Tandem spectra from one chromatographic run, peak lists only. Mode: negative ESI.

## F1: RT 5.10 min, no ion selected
255.2000 ... 100

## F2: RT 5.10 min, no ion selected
255.2000 ... 100

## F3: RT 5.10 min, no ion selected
255.2000 ... 100

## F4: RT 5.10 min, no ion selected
255.2000 ... 100

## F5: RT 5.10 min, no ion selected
288.2900 ... 100

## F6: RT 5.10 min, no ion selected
241.2000 ... 100

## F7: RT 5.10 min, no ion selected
241.0000 ... 100

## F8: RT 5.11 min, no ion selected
255.2000 ... 100

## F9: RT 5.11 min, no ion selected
255.2000 ... 100

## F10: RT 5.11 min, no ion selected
255.2000 ... 100

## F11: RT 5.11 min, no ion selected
255.2000 ... 100

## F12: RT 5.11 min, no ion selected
288.2900 ... 100

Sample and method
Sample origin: Mus musculus
Instrument: Agilent 6460 QQQ
Treatment: MED1 low-complexity domain with 150 nM RNA
Extract: no heat step
Method: standard dilution 1 in 20
Fraction: input
Metabolite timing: added before incubation
Material: liver metabolite extract with MED1 condensates
Project: Biomolecular condensates create phospholipid-enriched microenvironments (Part 6)
